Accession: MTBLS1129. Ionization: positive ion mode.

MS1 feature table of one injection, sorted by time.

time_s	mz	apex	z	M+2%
114	716.390	1.2e4	-	-
114	267.026	1.1e4	-	-
114	263.068	8.1e3	-	-
114	369.110	1.8e4	1	-
114	119.071	1.3e4	-	-
114	93.069	9.8e3	1	-
114	333.991	9.6e3	1	-
114	188.066	8.5e3	-	-
114	302.001	7.7e3	-	-
114	204.033	7.6e3	-	-
114	279.092	6.7e3	1	-
114	245.058	4.4e3	-	-
114	572.134	4.2e3	-	-
114	120.871	4.1e3	-	-
114	91.054	1.7e4	-	-
114	102.046	1.7e4	-	-
114	267.029	1.2e4	-	-
114	621.330	1.2e4	1	-
114	77.038	8.1e3	-	-
114	234.059	6.6e3	-	-
114	453.062	4.9e3	-	-
114	654.096	4.3e3	1	-
114	117.056	4.2e3	-	-
114	391.096	3.7e3	-	-
114	352.000	3.5e3	-	-
115	210.051	3.5e3	-	-
115	272.109	6.7e3	-	-
115	281.113	4.7e3	-	-
115	599.354	3.7e3	1	-
115	573.143	3.4e3	-	-
116	306.051	6.0e3	-	-
116	272.929	4.8e3	-	-
116	385.343	4.4e3	-	-
116	367.147	1.5e4	-	-
116	244.165	7.9e3	-	-
116	490.280	3.4e3	2	-
116	367.151	1.4e4	1	-
116	357.248	4.7e3	-	-
116	472.281	4.2e3	-	-
116	421.756	4.0e3	2	-
116	294.689	3.9e3	-	-
117	443.766	4.2e3	2	-
117	218.971	4.2e3	-	-
117	376.102	1.2e4	-	-
117	216.194	9.5e3	-	-
117	295.152	6.3e3	-	-
117	386.687	4.9e3	2	-
117	375.055	3.6e3	-	-
117	353.071	3.3e3	-	-
117	364.706	7.6e3	-	-
118	250.090	2.0e4	-	-
118	273.951	8.6e3	-	-
118	195.965	3.4e3	-	-
118	488.235	9.1e3	1	-
118	346.965	5.5e3	-	-
118	347.218	4.9e3	-	-
118	342.164	4.4e3	1	-
118	335.514	3.8e3	3	-
118	314.128	2.2e4	1	-
118	574.127	5.8e3	-	-
118	552.738	4.9e3	1	-
118	352.187	4.0e3	2	-
118	306.544	3.6e3	-	-
119	408.220	1.5e4	2	-
119	509.221	1.5e4	2	-
119	377.140	8.4e3	-	-
119	285.134	5.3e3	-	-
119	520.212	5.2e3	-	-
119	498.229	5.1e3	2	-
119	265.076	4.8e3	-	-
119	427.198	4.4e3	2	-
119	350.702	4.1e3	2	-
119	256.174	3.5e3	-	-
119	487.240	1.2e4	2	-
119	265.080	4.4e3	-	-
119	337.813	4.0e3	-	-
120	821.882	1.5e4	1	-
120	843.867	1.0e4	1	-
120	439.425	6.8e3	-	-
120	218.151	6.4e3	-	-
120	218.974	4.6e3	-	-
120	430.420	9.7e3	-	-
120	257.979	5.6e3	-	-
120	295.151	5.5e3	-	-
120	416.545	4.4e3	3	-
120	359.538	3.6e3	3	-
120	202.013	4.8e3	-	-
120	220.023	4.1e3	-	-
120	472.764	8.9e3	2	-
120	381.700	7.8e3	-	-
120	364.876	6.8e3	3	-
121	136.061	1.4e4	-	-
121	558.109	4.6e3	3	-
121	558.274	3.9e3	-	-
121	195.960	3.8e3	-	-
121	198.938	1.7e4	-	-
121	188.920	1.6e4	-	-
121	336.193	1.6e4	-	-
121	416.214	1.3e4	-	-
121	88.021	1.2e4	-	-
